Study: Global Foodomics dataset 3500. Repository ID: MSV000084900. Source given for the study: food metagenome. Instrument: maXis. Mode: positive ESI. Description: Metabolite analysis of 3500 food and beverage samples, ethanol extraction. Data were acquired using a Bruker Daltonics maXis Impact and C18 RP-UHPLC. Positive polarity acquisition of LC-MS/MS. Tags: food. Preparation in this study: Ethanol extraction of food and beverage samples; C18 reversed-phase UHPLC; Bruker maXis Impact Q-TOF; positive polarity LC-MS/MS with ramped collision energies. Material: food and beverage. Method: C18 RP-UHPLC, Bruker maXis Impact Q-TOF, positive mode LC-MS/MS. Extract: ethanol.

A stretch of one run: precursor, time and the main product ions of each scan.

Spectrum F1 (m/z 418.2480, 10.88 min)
**++++ (over 60%)** 151.0754
**+++ (25 to 60%)** 150.0676, 416.3668
**++ (5 to 25%)** 191.1080, 152.0774, 163.0739, 184.0699, 177.0933, 169.0153
**+ (up to 5%)** 123.0768

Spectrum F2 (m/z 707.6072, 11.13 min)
**++++ (over 60%)** 707.6044
**++ (5 to 25%)** 705.5934, 365.1346, 578.5264

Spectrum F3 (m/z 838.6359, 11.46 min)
**++++ (over 60%)** 838.6382
**+ (up to 5%)** 559.2574

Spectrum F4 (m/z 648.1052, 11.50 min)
**++++ (over 60%)** 648.1056, 337.1044
**+ (up to 5%)** 338.1072, 475.2917, 632.4193, 423.2681, 632.1042, 621.4214, 438.7979, 447.2898

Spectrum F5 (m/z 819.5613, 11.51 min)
**++++ (over 60%)** 819.5593
**+++ (25 to 60%)** 636.5957
**++ (5 to 25%)** 654.6036, 637.5957, 262.2534, 280.2660, 655.6080, 535.2876, 263.2538, 638.6019

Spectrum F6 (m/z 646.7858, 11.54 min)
**++++ (over 60%)** 337.1048
**++ (5 to 25%)** 632.0943, 496.3275, 475.2833, 563.3896, 438.2928, 481.3043, 621.4096, 338.1035, 409.2666

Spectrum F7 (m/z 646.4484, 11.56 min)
**++++ (over 60%)** 337.1051
**++ (5 to 25%)** 475.2877, 644.6068, 632.0857, 533.3393, 452.2797, 467.3141, 554.3737

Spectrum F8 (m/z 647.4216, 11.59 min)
**++++ (over 60%)** 337.1033, 647.4233
**++ (5 to 25%)** 338.1143, 632.7495, 632.0861, 87.0453, 632.4075, 476.2877, 438.2819, 644.6141

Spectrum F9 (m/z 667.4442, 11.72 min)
**++++ (over 60%)** 667.4475
**++ (5 to 25%)** 651.4350, 665.5300
**+ (up to 5%)** 467.3057, 510.3187, 423.2729, 452.2911, 591.3677, 563.3741

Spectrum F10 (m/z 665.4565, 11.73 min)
**++++ (over 60%)** 651.4353, 475.2894, 365.2176
**+++ (25 to 60%)** 649.4037, 652.0961, 591.3805, 447.2908, 438.2862, 651.7704, 662.4519

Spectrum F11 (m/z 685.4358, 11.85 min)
**++++ (over 60%)** 685.4357
**+ (up to 5%)** 496.2660

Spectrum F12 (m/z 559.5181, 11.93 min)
**++++ (over 60%)** 559.5177
**+ (up to 5%)** 557.4432

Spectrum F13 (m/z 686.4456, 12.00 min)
**++++ (over 60%)** 686.4517
**+ (up to 5%)** 670.7829, 671.1232, 394.2432, 417.2465, 559.5153, 423.2652, 475.2851, 481.3076, 409.2632

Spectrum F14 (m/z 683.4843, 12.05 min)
**++++ (over 60%)** 615.4976
**+++ (25 to 60%)** 616.5030, 365.1375
**++ (5 to 25%)** 366.1360, 338.1086, 200.1230, 671.4593, 337.1047, 389.2526, 649.4279

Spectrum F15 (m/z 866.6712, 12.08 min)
**++++ (over 60%)** 866.6700
**+ (up to 5%)** 864.5091, 863.4968, 802.5341

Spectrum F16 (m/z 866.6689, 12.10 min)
**++++ (over 60%)** 866.6705
**+ (up to 5%)** 863.5077, 864.4950, 593.2698

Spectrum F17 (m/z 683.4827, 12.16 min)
**++++ (over 60%)** 615.4974
**+++ (25 to 60%)** 616.5012
**++ (5 to 25%)** 617.5031, 366.1356
**+ (up to 5%)** 671.1138, 681.4203, 679.4473

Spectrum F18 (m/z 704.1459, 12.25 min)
**++++ (over 60%)** 365.1347
**+++ (25 to 60%)** 394.2433, 481.3006, 475.2907, 690.1213, 690.4621, 423.2645, 157.1197

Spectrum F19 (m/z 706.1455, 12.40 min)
**++++ (over 60%)** 706.1444
**+++ (25 to 60%)** 365.1350
**++ (5 to 25%)** 351.2261, 117.0885

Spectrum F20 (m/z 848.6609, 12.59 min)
**++++ (over 60%)** 848.6580
**+ (up to 5%)** 845.0478, 845.5734

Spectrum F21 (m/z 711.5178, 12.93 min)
**++++ (over 60%)** 643.5275
**+++ (25 to 60%)** 644.5328
**++ (5 to 25%)** 645.5284
**+ (up to 5%)** 365.1406, 337.1148

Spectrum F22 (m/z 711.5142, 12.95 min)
**++++ (over 60%)** 643.5276
**+++ (25 to 60%)** 644.5282
**++ (5 to 25%)** 645.5303
**+ (up to 5%)** 573.4932, 646.5369

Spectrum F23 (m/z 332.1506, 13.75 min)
**++++ (over 60%)** 149.0597
**++ (5 to 25%)** 105.0343, 150.0637
**+ (up to 5%)** 226.8929

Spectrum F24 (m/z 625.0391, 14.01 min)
**++++ (over 60%)** 622.0287
**++ (5 to 25%)** 623.0319, 540.0060
**+ (up to 5%)** 477.9890, 558.0172, 475.9941, 393.9697, 455.9872, 415.9731, 541.0087
